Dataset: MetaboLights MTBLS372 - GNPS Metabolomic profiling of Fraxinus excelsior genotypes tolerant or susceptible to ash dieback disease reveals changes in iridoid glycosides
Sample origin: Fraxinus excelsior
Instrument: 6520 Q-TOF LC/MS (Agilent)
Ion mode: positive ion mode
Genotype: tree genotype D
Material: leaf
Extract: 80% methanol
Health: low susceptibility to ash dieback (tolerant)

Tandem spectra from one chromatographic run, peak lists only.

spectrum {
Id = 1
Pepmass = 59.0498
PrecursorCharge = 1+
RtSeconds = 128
# m/z,интенсивность
40.4951,165
40.5297,15
41.0375,68
42.0354,13
43.0545,33
44.0137,48
49.7654,15
59.0496,1000
}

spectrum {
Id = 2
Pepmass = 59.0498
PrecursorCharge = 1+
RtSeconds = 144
# m/z,интенсивность
40.4932,131
40.5430,28
41.0392,60
41.2092,23
42.0414,16
43.0173,39
45.0300,56
49.0020,27
59.0490,1000
}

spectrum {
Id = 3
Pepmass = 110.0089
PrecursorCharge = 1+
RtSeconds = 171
# m/z,интенсивность
43.0161,121
49.0023,1000
49.0646,43
49.9994,49
50.9995,61
53.0198,49
56.0166,98
58.9598,67
61.0069,105
63.0247,44
66.0189,112
68.9846,527
69.9856,64
70.0348,243
70.9820,49
71.0393,77
73.0642,39
81.0230,45
83.0334,70
84.0106,48
84.9635,32
110.0129,59
}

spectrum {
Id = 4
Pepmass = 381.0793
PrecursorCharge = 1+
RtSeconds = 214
# m/z,интенсивность
40.0090,42
40.9617,45
85.0295,38
126.9887,69
127.0387,52
132.9158,41
172.1376,75
186.2280,63
193.0461,111
202.0572,1000
202.1444,85
202.1783,53
202.2321,41
275.2934,85
277.2388,56
284.3112,37
285.8326,41
299.1102,41
299.9249,41
344.2542,39
377.0237,46
381.0772,786
}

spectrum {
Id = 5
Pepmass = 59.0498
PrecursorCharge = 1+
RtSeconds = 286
# m/z,интенсивность
40.4960,104
41.0380,148
41.0738,15
42.0418,13
42.0633,8
43.0173,79
43.0541,29
43.0760,11
44.0122,42
44.0533,11
55.0381,10
59.0492,1000
}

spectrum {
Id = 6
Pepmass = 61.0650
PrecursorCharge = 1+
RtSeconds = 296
# m/z,интенсивность
40.4945,1000
40.5190,182
40.5462,75
41.6182,116
41.8343,70
43.0556,440
56.8777,51
}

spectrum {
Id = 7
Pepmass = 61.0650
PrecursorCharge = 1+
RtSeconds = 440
# m/z,интенсивность
40.4944,1000
40.5238,73
40.5491,46
41.0375,210
41.0516,117
41.0944,40
43.0529,558
43.2586,40
43.3557,66
43.5956,184
44.0120,284
56.8974,35
57.0346,132
57.0598,37
}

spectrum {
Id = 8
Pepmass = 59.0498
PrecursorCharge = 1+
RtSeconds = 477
# m/z,интенсивность
40.4931,128
40.5359,13
41.0383,106
42.0327,76
42.0631,6
43.0206,23
43.0539,80
59.0494,1000
}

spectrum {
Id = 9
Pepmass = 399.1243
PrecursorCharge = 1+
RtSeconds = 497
# m/z,интенсивность
102.9189,31
117.9619,33
121.0432,104
123.8301,41
142.9467,49
185.0356,49
185.0852,31
220.0256,32
220.1315,38
276.9108,38
281.0213,47
282.9005,36
298.8894,51
301.7225,45
303.0220,35
314.8311,118
314.9412,81
315.0020,43
338.1127,65
355.0730,41
358.8408,43
399.1211,1000
}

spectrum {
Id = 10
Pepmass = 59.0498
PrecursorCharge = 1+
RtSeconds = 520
# m/z,интенсивность
40.4943,138
40.5522,10
40.7159,13
41.0389,156
42.0354,10
42.0541,7
43.0172,21
43.0504,23
43.0733,11
44.0112,16
59.0499,1000
}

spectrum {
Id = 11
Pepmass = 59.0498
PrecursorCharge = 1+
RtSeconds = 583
# m/z,интенсивность
40.4947,101
41.0374,62
43.0549,57
44.0231,6
59.0498,1000
}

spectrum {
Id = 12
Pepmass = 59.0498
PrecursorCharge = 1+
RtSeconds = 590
# m/z,интенсивность
40.4946,79
41.0383,80
42.0338,84
43.0147,65
43.0530,108
43.0768,24
59.0497,1000
}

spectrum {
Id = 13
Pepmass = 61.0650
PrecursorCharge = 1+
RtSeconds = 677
# m/z,интенсивность
40.4943,1000
41.0358,44
43.0161,110
43.0534,878
44.0115,105
}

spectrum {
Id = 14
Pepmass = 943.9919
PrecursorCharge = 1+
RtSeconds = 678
# m/z,интенсивность
113.9196,251
119.0300,1000
137.0639,625
241.7468,165
288.6955,190
288.7608,212
301.2114,260
318.0600,155
334.0074,210
368.9621,266
372.9196,224
392.9964,165
407.7878,177
442.9136,200
475.3618,245
571.5423,172
598.2156,165
598.3751,209
620.7687,176
789.9940,374
881.6608,516
887.9056,493
}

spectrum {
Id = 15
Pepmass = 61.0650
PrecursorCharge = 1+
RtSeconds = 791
# m/z,интенсивность
40.4979,622
41.0377,605
41.1648,52
41.2482,59
42.4884,243
43.0164,199
43.0550,1000
43.1155,57
43.9655,72
44.0129,734
44.0494,104
44.0733,104
46.9364,53
48.9567,52
}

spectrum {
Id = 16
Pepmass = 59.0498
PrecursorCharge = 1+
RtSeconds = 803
# m/z,интенсивность
40.4940,182
40.5218,23
41.0404,65
41.3492,10
42.0339,125
43.0171,9
43.0521,13
44.0134,59
59.0497,1000
}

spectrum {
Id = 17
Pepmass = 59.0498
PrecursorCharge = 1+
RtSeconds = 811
# m/z,интенсивность
40.4957,17
42.0340,30
43.0142,22
43.0542,115
59.0497,1000
}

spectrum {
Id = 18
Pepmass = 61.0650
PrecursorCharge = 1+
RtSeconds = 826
# m/z,интенсивность
40.4940,1000
40.5527,72
41.2613,32
43.0547,952
43.1094,53
43.1283,41
44.0132,223
44.0567,40
44.9787,74
46.9394,47
47.0109,61
47.0562,40
47.0892,31
47.7343,33
51.1365,42
53.3411,36
}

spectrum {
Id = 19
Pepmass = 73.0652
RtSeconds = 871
# m/z,интенсивность
41.0376,45
42.0351,555
42.0683,54
42.1191,30
42.2733,38
43.0031,37
43.0527,386
47.5003,40
48.4809,101
50.9842,33
53.0191,491
53.9418,31
55.0542,1000
55.3073,30
56.0474,88
59.0534,83
61.5258,123
62.4868,45
62.5055,30
69.9547,34
73.0653,287
}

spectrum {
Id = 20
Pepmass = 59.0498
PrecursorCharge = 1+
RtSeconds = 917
# m/z,интенсивность
40.4948,118
41.0388,29
42.9874,19
43.0511,17
43.0635,11
43.9391,8
44.0099,10
59.0496,1000
}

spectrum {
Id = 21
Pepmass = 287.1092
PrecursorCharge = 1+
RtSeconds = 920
# m/z,интенсивность
64.9790,126
84.9552,112
125.0535,198
152.9534,43
153.0576,98
181.9077,33
188.9161,166
191.9413,54
192.9160,85
204.9289,103
204.9814,36
209.9329,62
209.9828,36
210.9751,37
222.9113,198
228.8924,171
251.9096,122
268.8887,62
270.8229,71
270.8882,31
284.9860,30
287.1067,1000
}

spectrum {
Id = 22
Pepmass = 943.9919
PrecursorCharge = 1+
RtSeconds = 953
# m/z,интенсивность
65.9149,77
129.8538,57
136.0590,286
136.1653,52
137.0598,76
139.0725,136
173.8406,72
203.1614,56
279.2524,64
292.8129,77
357.2305,41
362.9614,55
471.3329,43
474.9169,41
533.2374,68
599.9163,44
613.4100,61
675.5906,54
708.4183,64
761.3799,86
810.1246,81
943.9921,1000
}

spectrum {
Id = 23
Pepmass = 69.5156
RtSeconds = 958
# m/z,интенсивность
41.0423,70
42.0329,98
42.0561,37
42.1596,61
42.2842,36
42.4077,32
43.0152,141
43.0476,37
45.0318,45
46.4819,227
46.5151,43
48.4803,83
49.0035,218
53.0211,361
53.0730,31
55.0544,1000
55.9349,102
58.0436,46
}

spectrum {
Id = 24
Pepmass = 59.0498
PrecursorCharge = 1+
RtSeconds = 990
# m/z,интенсивность
40.4911,19
41.0401,66
41.9524,7
42.0089,58
42.0368,153
43.0178,43
43.0516,108
43.0831,12
59.0494,1000
}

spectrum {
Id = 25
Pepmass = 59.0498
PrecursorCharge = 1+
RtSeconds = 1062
# m/z,интенсивность
40.4952,113
41.0379,125
42.0354,34
43.0262,43
43.0549,49
59.0497,1000
}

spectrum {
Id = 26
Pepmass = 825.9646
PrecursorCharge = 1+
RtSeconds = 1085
# m/z,интенсивность
89.0634,20
107.9856,13
136.0616,13
190.1297,19
275.1077,47
314.3674,13
357.8955,23
390.2782,28
398.1001,39
450.1101,22
450.2083,13
451.1938,18
455.0351,18
470.0345,41
523.0140,19
535.2820,30
584.9479,25
614.8913,19
699.2146,20
700.9812,22
758.8903,18
825.9695,1000
}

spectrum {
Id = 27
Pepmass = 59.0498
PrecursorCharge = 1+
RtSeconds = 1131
# m/z,интенсивность
40.4940,87
41.0376,112
42.7532,55
43.0174,82
43.0480,14
49.0036,22
49.9960,8
59.0500,1000
}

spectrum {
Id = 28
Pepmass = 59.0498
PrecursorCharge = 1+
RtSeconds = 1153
# m/z,интенсивность
40.4944,54
40.5280,10
41.0426,44
43.0175,227
43.0541,162
43.0795,34
43.1154,17
44.0161,36
44.0534,18
46.5637,11
49.9852,38
59.0486,1000
}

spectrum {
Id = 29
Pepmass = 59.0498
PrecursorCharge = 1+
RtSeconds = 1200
# m/z,интенсивность
41.0355,42
41.0659,8
43.0176,102
43.0525,102
59.0464,1000
}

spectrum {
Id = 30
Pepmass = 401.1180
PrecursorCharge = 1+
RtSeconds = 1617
# m/z,интенсивность
64.9770,123
109.0629,169
115.0764,76
121.0484,245
123.1153,136
137.0559,98
149.0921,172
208.0816,95
222.0752,186
233.0403,77
267.0798,70
289.7999,72
327.0815,80
328.0662,59
331.0467,80
335.1232,122
369.0948,544
369.7088,73
370.0870,292
371.1060,205
372.1066,86
401.1155,1000
}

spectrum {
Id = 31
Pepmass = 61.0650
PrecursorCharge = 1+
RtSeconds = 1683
# m/z,интенсивность
40.4941,1000
40.5341,88
40.5747,68
43.0516,385
44.0135,130
48.9984,407
49.0643,53
}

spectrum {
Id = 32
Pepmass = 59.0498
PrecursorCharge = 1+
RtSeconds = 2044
# m/z,интенсивность
41.0399,25
42.0348,32
43.0180,158
44.0222,18
59.0503,1000
}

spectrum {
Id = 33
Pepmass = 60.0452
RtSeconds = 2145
# m/z,интенсивность
42.0380,52
43.0183,740
43.0597,30
43.0792,22
43.0998,24
43.3841,22
60.0457,1000
}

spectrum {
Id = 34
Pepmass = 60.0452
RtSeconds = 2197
# m/z,интенсивность
42.0356,40
43.0177,925
43.0726,45
44.0248,100
60.0450,1000
}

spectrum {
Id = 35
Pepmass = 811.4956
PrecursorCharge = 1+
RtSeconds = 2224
# m/z,интенсивность
61.0259,12
69.0728,15
81.0370,16
93.0720,11
119.0931,14
121.0969,12
243.1989,14
315.2029,41
317.2026,12
479.3158,10
488.3545,8
519.2913,227
520.2964,51
520.4441,8
533.2740,35
534.2651,9
535.2898,87
536.2809,23
591.3088,9
807.0037,9
811.4959,1000
}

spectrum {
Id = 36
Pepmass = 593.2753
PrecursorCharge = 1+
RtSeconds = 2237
# m/z,интенсивность
71.0861,21
85.0995,12
89.0616,20
177.1251,16
187.0975,18
206.0225,15
223.0859,12
232.1282,10
292.1461,12
343.3110,9
355.0969,8
382.1591,11
402.1821,9
461.2240,9
469.4172,9
474.1978,9
475.2366,9
533.2463,113
534.2458,31
543.2492,9
577.1349,25
593.2751,1000
}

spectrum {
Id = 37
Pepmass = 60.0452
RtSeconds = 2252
# m/z,интенсивность
43.0183,540
43.0517,116
43.0746,38
43.1002,26
43.1377,18
43.4805,25
43.4915,23
44.0209,74
60.0453,1000
}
